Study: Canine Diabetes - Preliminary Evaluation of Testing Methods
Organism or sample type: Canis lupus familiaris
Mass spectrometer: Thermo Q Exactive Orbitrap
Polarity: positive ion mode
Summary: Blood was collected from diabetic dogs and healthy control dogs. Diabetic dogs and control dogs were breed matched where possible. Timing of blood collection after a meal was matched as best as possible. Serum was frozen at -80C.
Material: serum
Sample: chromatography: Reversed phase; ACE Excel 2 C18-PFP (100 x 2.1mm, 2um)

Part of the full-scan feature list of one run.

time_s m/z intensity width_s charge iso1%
800 313.6403 1.0e5 3 - -
800 221.1164 9.3e4 2 - -
800 383.1663 9.2e4 3 - -
800 304.6541 8.8e4 3 - -
801 267.1711 2.8e5 3 - -
801 308.2786 2.4e5 5 1 18
801 291.2521 1.8e5 5 - -
802 297.1458 5.0e5 5 2 38
802 518.3205 4.0e5 4 1 20
802 288.1593 3.1e5 4 2 32
802 298.1435 1.8e5 5 2 36
802 317.6589 1.4e5 5 - -
802 295.6474 1.0e5 5 - -
802 184.0731 8.4e4 4 - -
803 296.1459 1.8e5 5 2 35
803 504.3077 1.0e5 3 - -
803 167.0699 9.4e5 3 1 9
803 258.2784 1.6e5 4 - -
803 200.2004 1.3e5 4 - -
803 370.2939 1.1e5 4 - -
803 149.0594 9.1e4 3 - -
804 91.0083 2.4e5 6 - -
806 396.3310 1.8e5 3 - -
806 108.0228 1.6e5 117 - -
806 92.0061 9.3e4 6 - -
808 302.6382 1.3e5 4 2 22
808 269.2082 1.3e5 6 - -
808 480.3076 1.0e5 5 - -
808 568.3370 7.9e4 4 - -
808 300.6408 7.4e4 5 - -
808 89.0081 5.3e5 12 - -
808 301.6405 2.8e5 4 - -
808 292.6539 1.5e5 4 - -
809 91.0083 2.3e5 9 - -
810 352.3049 8.9e5 3 1 21
810 357.2601 4.5e5 3 - -
810 335.2781 3.8e5 3 - -
810 92.5032 2.0e5 14 - -
810 355.2233 1.2e5 3 - -
810 211.1688 9.1e4 16 - -
810 214.2524 8.2e5 4 1 16
810 249.1840 9.2e4 3 - -
812 279.1584 5.1e5 3 - -
812 149.0230 3.4e5 3 - -
812 167.0335 2.6e5 3 - -
813 308.2787 9.0e5 4 1 22
813 84.0637 7.5e5 13 - -
813 298.1435 7.4e5 6 2 32
813 313.2340 6.5e5 3 1 17
813 291.2522 6.5e5 3 1 15
813 318.6569 6.2e5 4 2 42
813 267.6458 5.6e5 4 2 21
813 306.1511 5.4e5 4 2 34
813 295.6473 4.9e5 5 - -
813 524.2987 4.9e5 4 2 61
813 120.0254 3.7e5 7 - -
813 307.1490 2.0e5 4 2 37
813 523.2989 2.0e5 4 - -
813 316.6593 1.8e5 4 2 39
813 515.3113 1.7e5 4 2 67
813 121.0232 1.6e5 6 - -
813 84.0576 1.1e5 8 - -
813 316.1603 1.1e5 5 - -
813 308.6724 9.6e4 3 - -
813 102.0658 7.9e4 34 - -
814 104.1068 6.2e5 6 - -
814 598.2638 7.8e4 5 - -
814 295.1481 7.4e4 4 - -
814 570.3540 2.4e5 3 1 39
814 229.1429 8.5e4 3 - -
815 199.1688 5.9e5 4 1 14
815 457.3029 1.5e5 3 - -
815 289.6409 1.2e5 4 2 35
815 181.1583 1.1e5 5 - -
815 544.3365 1.1e5 6 1 29
816 444.3075 4.8e5 3 - -
816 279.2310 1.5e5 5 - -
816 269.1146 1.1e5 3 - -
816 530.3222 1.1e5 3 - -
818 480.3076 7.9e5 4 1 29
818 140.0679 7.5e5 45 1 6
818 269.2082 3.5e5 3 - -
818 247.2261 3.2e5 3 - -
818 158.9858 1.6e5 284 - -
818 130.5330 1.1e5 134 - -
819 167.9982 1.6e5 123 - -
819 412.7766 8.6e4 19 - -
820 89.0081 5.8e5 8 - -
820 429.3717 1.4e5 7 - -
820 240.2314 1.1e5 15 - -
820 430.3780 9.5e4 7 1 39
820 92.0059 7.3e4 6 - -
821 170.0961 3.2e5 3 1 19
821 303.2310 1.5e5 3 - -
821 282.2784 1.2e5 3 - -
821 322.2712 1.1e5 3 - -
822 281.2467 2.4e5 3 - -
822 572.3704 1.5e5 5 - -
822 299.2572 1.5e5 3 - -
822 112.0472 7.5e4 8 - -
823 211.2052 9.4e4 8 - -
824 280.6540 6.7e5 4 2 28
824 530.3233 1.2e5 3 - -
824 644.2614 7.3e4 4 - -
825 310.1535 5.5e5 4 2 39
825 290.6379 4.9e5 4 2 32
825 288.6404 4.7e5 6 2 25
825 288.1420 2.6e5 4 - -
825 311.1512 2.1e5 4 2 35
825 291.6370 8.2e4 4 - -
825 84.0576 8.1e4 13 - -
825 92.0060 7.3e4 6 - -
826 131.0223 1.2e5 78 - -
826 70.9910 1.3e5 13 - -
827 89.0081 5.8e5 6 - -
827 279.1010 4.4e5 3 - -
827 482.3595 2.5e5 5 1 25
827 251.0696 1.7e5 3 - -
827 316.3203 1.5e5 3 - -
827 111.9862 9.2e4 5 - -
829 91.0275 9.6e4 27 - -
829 314.6479 8.1e4 4 - -
830 572.3698 6.1e5 4 1 32
830 204.1378 4.8e5 4 1 16
830 250.1771 9.4e4 25 - -
830 91.0084 2.6e5 11 - -
831 111.0514 2.3e5 12 - -
831 610.3701 1.0e5 4 - -
831 92.0062 9.4e4 7 - -
831 464.3123 7.6e4 3 - -
832 149.9878 8.1e4 108 - -
832 128.0818 7.8e4 11 - -
833 445.2551 2.7e5 4 - -
833 405.2623 1.5e5 3 - -
833 84.0576 7.4e4 8 - -
833 149.0230 7.3e4 5 - -
834 85.0760 4.9e5 3 - -
834 411.0927 3.1e5 4 1 38
834 389.1107 2.8e5 4 1 34
834 103.0864 1.5e5 6 - -
834 371.1003 1.0e5 4 - -
834 209.1531 5.2e5 3 - -
834 70.9910 1.4e5 9 - -
835 113.5180 4.0e5 273 - -
837 322.2943 1.0e5 6 - -
837 255.2312 9.2e4 5 - -
837 327.2499 8.7e4 7 - -
837 305.2675 8.6e4 6 - -
837 112.0505 8.4e4 5 - -
837 468.3072 7.3e4 3 - -
838 508.3751 2.5e5 5 1 39
838 430.3779 1.3e5 40 - -
838 195.9930 5.7e5 171 - -
838 429.3717 1.7e5 38 - -
838 702.2121 9.5e4 17 1 51
838 225.2206 8.5e4 9 - -
838 190.9779 7.5e4 62 - -
839 92.5032 2.3e5 32 - -
840 325.1422 1.1e5 3 - -
841 548.3700 2.8e5 4 1 36
841 89.5066 9.3e5 3 - -
841 130.5215 7.1e5 122 - -
841 316.3202 1.1e5 5 - -
842 109.0226 6.1e5 38 - -
843 410.3465 1.4e5 4 - -
843 111.0538 1.4e5 4 - -
843 229.0853 7.3e4 2 - -
844 111.9866 1.0e5 20 - -
846 92.0061 1.1e5 14 - -
846 304.1534 1.1e5 5 - -
847 223.9877 4.1e5 238 1 16
847 366.3205 3.9e5 4 - -
847 349.2934 1.6e5 4 - -
847 283.2238 1.3e5 3 - -
847 112.0486 1.1e5 22 - -
847 261.2422 7.4e4 4 - -
848 249.1842 4.4e5 4 - -
848 371.2758 1.8e5 4 - -
848 282.9094 9.1e4 63 - -
849 363.2187 2.8e5 3 - -
851 203.1061 3.6e5 4 - -
851 322.2368 2.6e5 4 - -
851 300.2890 1.5e5 5 - -
851 161.0957 1.4e5 3 - -
851 194.1171 8.4e4 64 - -
852 277.1792 9.5e5 4 1 17
852 322.2943 5.3e5 4 - -
852 327.2497 3.1e5 4 - -
852 305.2677 2.9e5 4 - -
852 255.2309 1.1e5 6 - -
852 92.0060 9.7e4 10 - -
852 207.5009 8.9e4 60 - -
852 213.1843 1.9e5 5 - -
853 89.0081 6.2e5 7 - -
853 156.9903 3.4e5 295 - -
853 110.9910 2.3e5 6 - -
853 342.2771 1.5e5 50 - -
853 372.3097 9.4e4 5 - -
854 228.2680 1.9e5 5 - -
854 128.1180 1.2e5 10 - -
854 594.3752 8.1e4 10 - -
855 181.9879 3.9e5 286 - -
855 283.2624 1.6e5 4 - -
856 98.5150 9.1e4 13 - -
856 482.3233 2.6e5 5 1 33
856 91.0055 1.2e5 38 - -
856 163.0750 7.6e4 4 - -
857 233.1894 9.5e5 3 1 17
857 218.1534 9.1e5 3 1 14
857 251.1998 4.0e5 3 - -
857 701.5572 2.3e5 58 - -
857 261.2417 2.2e5 3 - -
857 283.2238 2.2e5 4 - -
857 139.0749 1.1e5 4 - -
857 343.2842 7.8e4 51 - -
858 219.1738 4.6e5 4 - -
858 502.3724 1.2e5 5 - -
858 295.2260 8.2e4 4 - -
859 174.9565 9.7e4 61 - -
859 89.0081 5.9e5 5 - -
859 269.2467 2.1e5 3 - -
859 291.2286 9.1e4 3 - -
859 342.7788 8.6e4 30 - -
859 196.9934 7.6e4 112 - -
860 283.2624 2.2e5 3 - -
860 92.0063 9.3e4 15 - -
862 458.3468 1.7e5 11 1 26
862 140.0816 1.1e5 7 - -
862 93.5030 8.5e4 69 - -
862 420.7643 7.8e4 12 - -
863 81.5204 5.8e5 8 - -
863 301.2154 9.8e4 3 - -
863 89.5066 8.8e5 12 - -
863 89.0081 6.0e5 11 - -
863 91.0084 3.2e5 26 - -
863 351.2823 1.2e5 32 - -
864 328.3200 2.1e5 3 - -
864 310.3093 1.8e5 4 - -
864 350.3022 1.5e5 3 - -
864 379.2425 7.8e4 29 - -
865 414.3202 2.2e5 11 1 27
865 419.2756 1.3e5 5 - -
866 89.5066 7.4e5 8 - -
866 283.2624 4.6e5 4 - -
866 312.1597 2.4e5 6 2 37
866 210.1273 2.1e5 4 - -
866 309.6631 9.9e4 6 - -
866 184.0729 8.8e4 6 - -
866 241.2155 8.3e4 37 - -
867 311.1612 6.4e5 5 2 30
867 546.3520 3.9e5 5 1 32
867 227.1999 1.6e5 7 - -
867 302.1753 1.0e5 6 - -
867 111.9874 9.8e4 23 - -
867 332.1762 8.3e4 6 - -
868 614.4818 9.9e4 9 - -
868 290.1379 9.0e4 4 - -
869 310.6501 1.7e5 4 - -
869 702.5623 1.2e5 53 - -
869 398.3237 9.0e4 4 - -
870 370.2941 2.2e5 10 1 29
870 375.2493 1.7e5 5 - -
870 70.9910 1.6e5 32 - -
870 98.5151 8.3e4 49 - -
870 227.1272 8.0e4 5 - -
870 110.9885 2.9e5 8 - -
870 141.5280 8.4e4 30 - -
871 262.1430 2.8e5 4 - -
871 328.3199 1.9e5 3 - -
871 310.3094 1.7e5 3 - -
871 350.3025 1.1e5 3 - -
872 277.1791 6.8e5 3 - -
873 91.0084 2.9e5 12 - -
873 570.4562 1.6e5 9 1 34
873 366.1382 1.1e5 7 - -
874 89.5066 7.4e5 17 - -
874 468.3903 1.5e5 3 - -
874 221.1530 1.4e5 3 - -
874 434.7644 7.4e4 13 - -
874 283.2623 3.9e5 3 1 18
874 92.5031 2.5e5 16 - -
874 112.0490 1.1e5 21 - -
875 163.0750 6.1e5 7 1 10
875 365.1347 4.6e5 7 - -
875 343.1530 3.4e5 7 1 20
875 360.1794 1.6e5 7 - -
875 297.2414 8.4e4 5 - -
876 526.4298 2.6e5 6 1 38
876 403.2462 1.1e5 11 - -
877 83.0802 8.3e4 15 - -
878 320.1666 8.6e5 5 2 31
878 332.6723 8.0e5 6 2 38
878 312.1590 7.8e5 7 2 34
878 552.3293 7.4e5 4 2 51
878 310.1617 6.8e5 6 2 37
878 111.0382 5.2e5 6 - -
878 309.6627 4.9e5 7 - -
878 321.1646 4.2e5 4 2 27
878 302.1751 3.0e5 7 2 35
878 281.6616 1.6e5 6 - -
878 84.0577 1.3e5 18 - -
878 330.6748 9.9e4 6 2 65
878 814.5145 9.8e4 3 2 86
878 551.3321 9.5e4 4 - -
878 361.1242 8.3e4 6 - -
878 550.8295 8.3e4 4 - -
878 330.1760 7.6e4 5 - -
879 424.3622 2.7e5 4 - -
879 87.0916 1.2e5 8 - -
879 92.0062 1.1e5 23 - -
880 128.1180 2.1e5 19 - -
880 70.9909 1.4e5 4 - -
881 482.4040 5.4e5 10 1 28
881 487.3595 1.1e5 7 - -
881 646.2782 9.7e4 11 1 33
881 299.2575 8.7e4 13 - -
882 91.0082 2.7e5 6 - -
882 111.5187 6.5e5 7 - -
882 313.1425 3.1e5 4 - -
882 275.2573 1.7e5 6 - -
883 205.0855 8.9e5 4 1 13
883 229.5823 3.4e5 4 2 28
883 209.0690 2.7e5 4 - -
883 230.5799 1.6e5 3 - -
883 297.2398 1.4e5 4 - -
883 301.1403 9.7e4 4 - -
883 190.0496 8.2e4 4 - -
884 380.3359 5.1e5 3 1 21
884 228.2316 2.9e5 5 - -
884 385.2914 2.2e5 3 - -
884 550.3853 1.9e5 5 1 34
884 363.3098 1.6e5 3 - -
884 466.3289 1.2e5 5 - -
886 438.3780 7.9e5 10 1 27
886 89.0081 5.1e5 22 - -
886 81.5204 3.8e5 17 - -
886 443.3334 3.2e5 8 1 27
886 421.3513 1.4e5 7 1 27
886 111.9856 1.1e5 20 - -
888 140.0679 2.5e5 17 - -
889 336.3097 6.8e5 3 1 18
889 463.1297 5.8e5 4 1 43
889 445.1191 5.2e5 4 1 46
889 480.1563 4.7e5 4 1 38
889 319.2834 3.4e5 3 - -
889 256.2992 3.2e5 14 1 18
889 341.2654 3.2e5 4 - -
889 485.1116 2.8e5 4 1 44
889 223.0628 1.7e5 4 - -
889 190.0710 1.5e5 4 - -
889 371.1007 1.1e5 4 - -
889 297.0818 8.2e4 4 - -
889 149.0447 8.0e4 3 - -
890 89.5066 5.9e5 3 - -
890 399.3069 4.1e5 11 1 27
890 377.3251 3.6e5 7 1 25
890 833.5860 9.9e4 18 - -
890 84.0576 8.8e4 7 - -
890 227.0151 7.3e4 36 - -
891 286.3097 3.5e5 5 1 19
891 286.9055 7.5e4 18 - -
892 311.2549 8.1e4 8 - -
893 638.4013 3.8e5 4 1 33
894 424.3409 4.2e5 4 1 28
894 407.3449 1.0e5 12 - -
894 141.5281 8.3e4 18 - -
894 92.0061 8.1e4 8 - -
894 114.5176 7.6e4 15 - -
894 109.0224 3.3e5 29 - -
894 92.5031 2.5e5 21 - -
894 297.2399 1.5e5 4 - -
894 99.0136 7.3e4 9 - -
895 355.2807 4.8e5 9 1 21
895 275.2573 2.2e5 4 - -
896 333.2986 3.9e5 9 1 22
896 151.0968 1.3e5 19 - -
896 87.0916 1.1e5 9 - -
896 434.2619 7.2e4 4 - -
897 78.9987 9.1e4 22 - -
897 277.1692 4.5e5 3 - -
897 110.0234 3.1e5 124 - -
897 304.2981 2.7e5 4 - -
897 299.2558 1.7e5 5 - -
897 574.5749 1.3e5 4 1 46
897 510.3908 1.1e5 7 - -
897 111.9849 9.3e4 15 - -
897 161.9804 8.8e4 6 - -
898 111.5187 8.7e5 21 - -
898 89.5066 5.6e5 6 - -
898 111.0387 4.9e5 4 - -
898 71.0853 3.8e5 4 - -
898 110.9895 2.5e5 12 - -
898 84.0576 1.9e5 14 - -
898 242.6766 1.4e5 7 - -
898 120.5271 1.0e5 4 - -
898 71.0828 9.8e4 4 - -
898 131.0224 8.5e4 22 - -
899 120.0253 8.0e5 9 - -
900 121.0231 3.5e5 11 - -
900 91.0083 3.4e5 17 - -
